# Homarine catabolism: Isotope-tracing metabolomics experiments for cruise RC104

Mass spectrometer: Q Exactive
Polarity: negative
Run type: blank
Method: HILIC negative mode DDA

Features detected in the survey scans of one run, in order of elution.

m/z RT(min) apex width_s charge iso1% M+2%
169.0508 21.86 1.2e4 10 - - -
211.2787 21.88 4.9e4 18 - - -
214.9330 21.88 3.0e4 73 - - -
304.8860 21.88 1.6e4 25 - - -
262.4132 21.88 1.4e4 7 - - -
176.0647 21.88 1.3e4 17 - - -
180.0404 21.88 1.1e4 24 - - -
220.0832 21.88 1.1e4 9 - - -
256.9462 21.90 4.7e4 428 - - -
112.9842 21.90 2.5e4 103 - - -
109.0030 21.90 2.0e4 17 - - -
124.0584 21.90 1.1e4 14 - - -
122.9663 21.90 1.1e4 9 - - -
135.0346 21.90 1.1e4 15 - - -
241.9227 21.93 3.1e4 29 - - -
187.9298 21.93 1.8e4 53 - - -
172.0699 21.93 1.6e4 7 - - -
249.9113 21.93 1.6e4 10 - - -
290.9220 21.93 1.2e4 15 - - -
212.1232 21.95 1.6e4 68 - - -
82.0478 21.95 1.4e4 20 - - -
314.8807 21.95 1.4e4 37 - - -
149.0708 21.95 1.2e4 12 - - -
250.9217 21.97 1.9e4 13 - - -
92.9999 21.97 1.1e4 8 - - -
61.0174 21.99 5.1e4 4 - - -
212.1321 21.99 3.9e4 22 - - -
253.9022 21.99 1.4e4 9 - - -
179.9411 21.99 1.1e4 19 - - -
150.0297 22.02 5.3e4 45 - - -
254.9124 22.02 2.1e4 12 - - -
157.0107 22.02 2.1e4 35 - - -
168.9600 22.02 1.6e4 14 - - -
242.4233 22.02 1.6e4 13 - - -
61.0033 22.04 1.9e4 51 - - -
242.9213 22.04 1.5e4 21 - - -
215.0819 22.04 1.5e4 16 - - -
136.9782 22.04 1.3e4 25 - - -
93.0192 22.04 1.3e4 9 - - -
116.9582 22.06 2.2e4 53 - - -
92.9742 22.06 1.7e4 49 - - -
255.9224 22.06 1.4e4 21 - - -
158.0156 22.06 1.1e4 6 - - -
230.1041 22.08 2.1e4 52 - - -
199.0729 22.08 1.5e4 12 - - -
71.0125 22.08 1.5e4 22 - - -
98.9477 22.08 1.4e4 19 - - -
237.1237 22.08 1.2e4 9 - - -
171.1380 22.10 2.1e4 51 - - -
158.0348 22.10 1.8e4 10 - - -
142.0610 22.10 1.7e4 13 - - -
262.9012 22.10 1.5e4 16 - - -
180.0404 22.10 1.3e4 8 - - -
183.0667 22.12 2.0e4 65 - - -
273.9248 22.14 1.7e4 13 - - -
132.0384 22.14 1.7e4 13 - - -
112.9979 22.14 1.4e4 10 - - -
110.0710 22.17 1.5e4 17 - - -
105.9346 22.17 1.4e4 27 - - -
232.9236 22.17 1.4e4 17 - - -
93.0000 22.17 1.1e4 15 - - -
112.0584 22.17 1.0e4 10 - - -
215.9929 22.19 2.0e4 60 - - -
271.9003 22.19 1.5e4 20 - - -
148.0617 22.22 2.1e4 26 - - -
245.9132 22.22 1.5e4 25 - - -
283.8797 22.22 1.2e4 13 - - -
61.0362 22.24 3.3e4 49 - - -
61.1154 22.24 2.3e4 10 - - -
168.0768 22.24 2.1e4 34 - - -
243.0995 22.24 2.1e4 57 - - -
114.9850 22.24 1.7e4 95 - - -
124.0585 22.24 1.6e4 26 - - -
155.0352 22.24 1.4e4 18 - - -
264.4119 22.24 1.3e4 27 - - -
163.0503 22.24 1.1e4 12 - - -
163.0696 22.24 1.1e4 12 - - -
61.0139 22.28 2.1e4 39 - - -
250.9218 22.28 2.1e4 18 - - -
290.9221 22.28 1.5e4 15 - - -
298.9030 22.28 1.5e4 21 - - -
211.0730 22.28 1.3e4 34 - - -
211.2790 22.30 4.2e4 16 - - -
203.9282 22.30 1.9e4 17 - - -
194.0562 22.30 1.4e4 35 - - -
61.0020 22.30 1.3e4 19 - - -
123.7155 22.30 1.3e4 34 - - -
241.0837 22.30 1.2e4 9 - - -
264.9105 22.30 1.1e4 9 - - -
196.0621 22.32 2.1e4 69 - - -
61.0254 22.32 1.6e4 23 - - -
131.0431 22.32 1.5e4 14 - - -
249.9117 22.32 1.4e4 14 - - -
119.0476 22.32 1.3e4 24 - - -
146.0461 22.32 1.2e4 19 - - -
199.0729 22.34 1.5e4 10 - - -
237.0889 22.34 1.4e4 11 - - -
244.0834 22.34 1.4e4 16 - - -
152.0818 22.34 1.3e4 17 - - -
207.0516 22.34 1.2e4 13 - - -
262.4134 22.34 1.1e4 8 - - -
246.0993 22.36 1.3e4 12 - - -
340.9162 22.36 1.1e4 13 - - -
164.0567 22.41 2.2e4 12 - - -
96.0189 22.41 1.5e4 50 - - -
167.0451 22.41 1.5e4 26 - - -
156.9384 22.41 1.3e4 38 - - -
200.0933 22.43 2.7e4 32 - - -
107.0601 22.43 1.8e4 76 - - -
144.0191 22.43 1.6e4 13 - - -
61.0053 22.43 1.5e4 12 - - -
122.9663 22.43 1.3e4 19 - - -
256.8903 22.45 1.5e4 18 - - -
255.0995 22.45 1.4e4 34 - - -
258.9104 22.45 1.2e4 13 - - -
114.0547 22.45 1.2e4 21 - - -
168.9600 22.48 1.3e4 20 - - -
256.2359 22.48 1.2e4 8 - - -
172.0700 22.48 1.2e4 22 - - -
149.0709 22.48 1.1e4 9 - - -
143.0450 22.48 1.0e4 18 - - -
232.9236 22.49 2.2e4 10 - - -
157.0105 22.49 1.8e4 19 - - -
264.9104 22.49 1.7e4 10 - - -
274.9444 22.49 1.4e4 24 - - -
132.0385 22.49 1.3e4 8 - - -
98.9477 22.49 1.3e4 26 - - -
316.9009 22.56 1.6e4 25 - - -
119.0431 22.56 1.5e4 19 - - -
296.8973 22.56 1.3e4 16 - - -
166.9514 22.56 1.1e4 5 - - -
215.0673 22.58 1.3e4 9 - - -
92.9742 22.58 1.0e4 13 - - -
157.0107 22.61 2.0e4 11 - - -
148.0617 22.61 1.4e4 23 - - -
89.9795 22.61 1.3e4 11 - - -
298.9029 22.61 1.1e4 13 - - -
108.0319 22.63 1.6e4 40 - - -
176.0649 22.63 1.4e4 10 - - -
304.8863 22.63 1.3e4 17 - - -
242.1042 22.63 1.3e4 25 - - -
199.9374 22.63 1.1e4 10 - - -
103.0135 22.65 1.4e4 6 - - -
254.9124 22.67 2.1e4 30 - - -
61.1153 22.67 1.9e4 25 - - -
227.0571 22.67 1.4e4 18 - - -
211.2788 22.69 3.5e4 19 - - -
92.0129 22.69 2.1e4 21 - - -
288.9576 22.69 1.4e4 27 - - -
155.0352 22.69 1.4e4 12 - - -
154.0247 22.69 1.4e4 7 - - -
104.0241 22.71 5.3e4 29 - - -
122.0235 22.71 1.7e4 27 - - -
274.9090 22.71 1.6e4 14 - - -
212.0181 22.73 3.3e4 9 - - -
225.0886 22.73 2.5e4 60 - - -
220.9158 22.73 2.0e4 21 - - -
314.8808 22.73 2.0e4 20 - - -
194.9692 22.73 1.4e4 11 - - -
274.9215 22.75 1.6e4 25 - - -
156.9073 22.75 1.6e4 51 - - -
61.0022 22.75 1.4e4 27 - - -
131.9966 22.75 1.3e4 12 - - -
250.9217 22.78 2.0e4 42 - - -
215.0820 22.80 1.7e4 48 - - -
253.9021 22.80 1.7e4 13 - - -
271.9003 22.80 1.5e4 15 - - -
157.0107 22.80 1.5e4 16 - - -
123.7170 22.82 1.2e4 14 - - -
246.0992 22.82 1.2e4 9 - - -
195.9467 22.82 1.2e4 22 - - -
212.2367 22.84 3.6e4 10 - - -
137.0708 22.84 1.9e4 31 - - -
262.4132 22.84 1.3e4 14 - - -
174.0412 22.84 1.2e4 25 - - -
123.0663 22.87 2.4e4 13 - - -
241.0837 22.87 2.3e4 18 - - -
80.0104 22.87 2.1e4 142 - - -
92.9999 22.89 1.2e4 25 - - -
124.0585 22.89 1.2e4 13 - - -
118.0077 22.91 3.4e4 99 - - -
136.9782 22.91 1.6e4 28 - - -
165.0183 22.91 1.5e4 10 - - -
204.0518 22.91 1.3e4 9 - - -
223.0829 22.91 1.3e4 13 - - -
165.0659 22.91 1.2e4 25 - - -
143.0449 22.92 2.4e4 17 - - -
156.9384 22.92 1.6e4 11 - - -
96.0271 22.92 1.4e4 48 - - -
304.8859 22.92 1.4e4 6 - - -
123.6681 22.92 1.3e4 9 - - -
149.0822 22.92 1.3e4 9 - - -
152.9824 22.95 4.9e4 79 - - -
255.0996 22.95 1.8e4 11 - - -
110.0363 22.95 1.4e4 16 - - -
158.0543 22.95 1.3e4 28 - - -
196.0621 22.97 1.7e4 10 - - -
156.9073 22.97 1.4e4 6 - - -
211.2788 22.99 3.5e4 12 - - -
176.0649 22.99 1.9e4 10 - - -
151.0695 22.99 1.7e4 11 - - -
108.0320 22.99 1.6e4 10 - - -
106.0159 22.99 1.4e4 12 - - -
128.0453 22.99 1.2e4 6 - - -
143.0702 23.01 1.9e4 26 - - -
132.0293 23.01 1.6e4 28 - - -
98.0427 23.01 1.2e4 7 - - -
199.1695 23.01 1.2e4 14 - - -
211.9115 23.03 4.3e4 17 - - -
248.9650 23.03 2.1e4 52 - - -
157.0105 23.03 1.8e4 13 - - -
238.9482 23.03 1.7e4 18 - - -
131.9967 23.03 1.6e4 30 - - -
131.9903 23.03 1.3e4 17 - - -
82.0478 23.06 2.1e4 47 - - -
215.0568 23.06 2.0e4 11 - - -
126.0377 23.06 1.7e4 18 - - -
274.9089 23.06 1.1e4 11 - - -
263.9114 23.08 2.9e4 10 - - -
155.9992 23.08 2.2e4 52 - - -
231.0882 23.08 2.0e4 12 - - -
254.9125 23.08 1.3e4 11 - - -
230.9541 23.10 1.2e4 10 - - -
270.0654 23.11 2.1e4 42 - - -
61.0262 23.11 1.9e4 12 - - -
119.0431 23.11 1.8e4 22 - - -
147.0188 23.11 1.4e4 6 - - -
141.9652 23.14 2.5e4 35 - - -
168.9601 23.14 2.3e4 23 - - -
356.8688 23.14 2.2e4 13 - - -
136.9782 23.14 2.1e4 14 - - -
132.0384 23.14 1.9e4 27 - - -
116.9582 23.14 1.7e4 46 - - -
192.9716 23.16 7.0e4 436 - - -
94.9629 23.18 7.1e4 161 - - -
212.8761 23.18 1.4e4 8 - - -
109.0758 23.20 2.6e4 45 - - -
288.9578 23.20 1.6e4 18 - - -
120.0271 23.20 1.6e4 14 - - -
211.0618 23.20 1.4e4 14 - - -
61.0360 23.23 4.2e4 42 - - -
264.9427 23.23 2.6e4 52 - - -
196.0620 23.23 2.0e4 9 - - -
92.9586 23.23 1.6e4 17 - - -
191.9747 23.24 6.5e4 486 - - -
204.0519 23.24 1.4e4 10 - - -
204.0770 23.24 1.4e4 20 - - -
186.0664 23.24 1.2e4 5 - - -
208.9492 23.27 5.1e4 91 - - -
193.9723 23.27 2.3e4 54 - - -
170.0462 23.27 1.9e4 11 - - -
87.0267 23.27 1.9e4 26 - - -
61.0027 23.27 1.6e4 40 - - -
242.4231 23.27 1.6e4 18 - - -
242.1043 23.27 1.6e4 12 - - -
211.2781 23.28 4.0e4 10 - - -
212.0181 23.28 3.2e4 21 - - -
271.9004 23.28 2.6e4 16 - - -
157.0108 23.28 1.9e4 20 - - -
222.9293 23.30 6.0e4 31 - - -
93.0164 23.30 2.2e4 17 - - -
130.0498 23.30 1.9e4 15 - - -
77.0132 23.30 1.5e4 6 - - -
146.0236 23.32 2.4e4 56 - - -
263.9116 23.32 1.9e4 14 - - -
106.0478 23.34 2.7e4 26 - - -
128.0453 23.36 2.2e4 8 - - -
190.0807 23.36 1.8e4 13 - - -
255.2325 23.39 7.3e4 11 - - -
92.9660 23.39 2.6e4 22 - - -
183.0515 23.39 2.4e4 19 - - -
212.1323 23.41 2.7e4 20 - - -
262.0942 23.41 1.5e4 9 - - -
164.9384 23.42 5.6e4 103 - - -
235.0832 23.42 2.6e4 18 - - -
215.0929 23.42 2.2e4 10 - - -
173.9766 23.42 2.1e4 16 - - -
80.0122 23.42 1.7e4 11 - - -
61.1154 23.44 3.2e4 21 - - -
255.0996 23.44 2.3e4 11 - - -
110.0710 23.44 2.1e4 7 - - -
198.0778 23.46 4.9e4 80 - - -
216.0521 23.46 2.4e4 9 - - -
117.0288 23.46 2.1e4 17 - - -
185.0824 23.49 2.7e4 33 - - -
133.0314 23.49 2.6e4 26 - - -
243.0995 23.49 2.3e4 29 - - -
212.0936 23.51 6.6e4 8 - - -
146.0542 23.51 5.3e4 90 - - -
122.0711 23.51 4.4e4 77 - - -
174.9402 23.51 4.1e4 65 - - -
230.1042 23.51 2.9e4 63 - - -
119.0476 23.51 2.3e4 48 - - -
107.0367 23.53 4.6e4 59 - - -
211.2791 23.53 4.0e4 36 - - -
212.8743 23.53 3.9e4 51 - - -
183.0667 23.53 3.8e4 32 - - -
155.0564 23.53 2.5e4 15 - - -
105.0319 23.53 2.5e4 11 - - -
250.0942 23.53 2.4e4 14 - - -
129.0446 23.53 2.4e4 11 - - -
124.0584 23.53 2.3e4 6 - - -
75.0187 23.53 2.3e4 9 - - -
227.0571 23.53 2.2e4 26 - - -
149.0709 23.53 2.2e4 7 - - -
76.9967 23.53 2.1e4 61 - - -
240.0885 23.53 1.8e4 19 - - -
260.0786 23.53 1.8e4 8 - - -
150.0492 23.53 1.7e4 12 - - -
156.0557 23.55 5.0e4 11 - - -
158.0462 23.55 4.9e4 25 - - -
146.0460 23.55 3.3e4 28 - - -
200.0934 23.55 2.4e4 38 - - -
233.1038 23.55 1.6e4 7 - - -
132.0304 23.56 3.1e4 11 - - -
183.0403 23.56 2.6e4 9 - - -
194.0675 23.56 2.3e4 27 - - -
229.0838 23.56 1.9e4 52 - - -
125.0456 23.58 2.0e4 13 - - -
214.0726 23.60 5.1e4 19 - - -
148.0617 23.60 3.3e4 24 - - -
93.0190 23.62 3.4e4 32 - - -
123.0663 23.62 3.1e4 48 - - -
107.0601 23.64 3.2e4 27 - - -
61.0033 23.64 2.9e4 23 - - -
80.0127 23.66 4.1e4 15 - - -
106.0156 23.66 3.7e4 27 - - -
242.1043 23.66 2.7e4 10 - - -
108.0320 23.66 2.6e4 28 - - -
82.9596 23.66 2.3e4 11 - - -
99.0438 23.66 1.8e4 6 - - -
204.0883 23.68 4.9e4 21 - - -
210.0778 23.68 3.1e4 11 - - -
155.0353 23.68 2.8e4 15 - - -
186.0512 23.68 2.6e4 12 - - -
186.0413 23.68 2.4e4 12 - - -
71.0237 23.68 2.2e4 13 - - -
159.0399 23.70 3.7e4 14 - - -
84.9936 23.70 2.2e4 9 - - -
95.0318 23.70 2.2e4 9 - - -
83.0285 23.70 2.0e4 7 - - -
201.0410 23.70 2.0e4 7 - - -
240.0886 23.72 3.0e4 11 - - -
184.0065 23.72 2.9e4 20 - - -
112.0584 23.72 2.5e4 28 - - -
142.0498 23.72 2.3e4 14 - - -
97.0277 23.72 1.8e4 6 - - -
133.0589 23.74 5.6e4 94 - - -
76.9687 23.74 4.2e4 142 - - -
116.0191 23.74 3.4e4 43 - - -
259.0946 23.74 2.0e4 9 - - -
173.0823 23.76 6.8e4 67 - - -
119.0350 23.76 6.0e4 25 - - -
117.0291 23.76 4.5e4 12 - - -
106.0477 23.76 3.4e4 12 - - -
225.0624 23.76 2.6e4 10 - - -
262.0942 23.76 2.5e4 19 - - -
137.0474 23.76 2.4e4 7 - - -
157.0109 23.76 2.2e4 10 - - -
61.9980 23.78 4.3e4 21 - - -
148.0617 23.78 3.1e4 30 - - -
151.0376 23.79 3.4e4 25 - - -
61.0255 23.79 3.3e4 41 - - -
155.0087 23.79 2.2e4 10 - - -
120.9710 23.81 6.1e4 115 - - -
106.0478 23.81 4.2e4 22 - - -
132.0304 23.81 3.7e4 12 - - -
162.0411 23.81 3.0e4 33 - - -
61.0141 23.81 3.0e4 42 - - -
179.0646 23.81 2.6e4 19 - - -
61.0360 23.83 6.5e4 9 - - -
138.9132 23.83 3.3e4 69 - - -
128.0089 23.83 2.7e4 17 - - -
242.0678 23.83 2.3e4 17 - - -
93.0191 23.85 3.9e4 10 - - -
169.0510 23.85 3.6e4 41 - - -
228.0694 23.85 2.8e4 44 - - -
234.0628 23.85 2.5e4 10 - - -
137.0709 23.87 4.1e4 61 - - -
107.0601 23.87 2.6e4 13 - - -
258.0993 23.87 2.4e4 13 - - -
109.0506 23.87 2.1e4 10 - - -
141.0195 23.87 2.0e4 15 - - -
190.9178 23.89 3.8e4 76 - - -
201.0411 23.89 3.5e4 21 - - -
147.0382 23.89 3.4e4 24 - - -
216.0521 23.89 2.4e4 6 - - -
115.0024 23.91 3.4e4 6 - - -
234.0991 23.91 3.3e4 19 - - -
94.0366 23.91 2.7e4 16 - - -
134.0438 23.91 2.6e4 9 - - -
210.0777 23.91 2.3e4 10 - - -
141.9835 23.93 3.6e4 14 - - -
196.0356 23.93 2.7e4 21 - - -
61.0029 23.93 2.6e4 17 - - -
222.0626 23.93 2.1e4 13 - - -
164.0649 23.94 5.2e4 29 - - -
80.0126 23.94 4.7e4 14 - - -
194.0676 23.94 3.7e4 18 - - -
153.0771 23.94 2.8e4 9 - - -
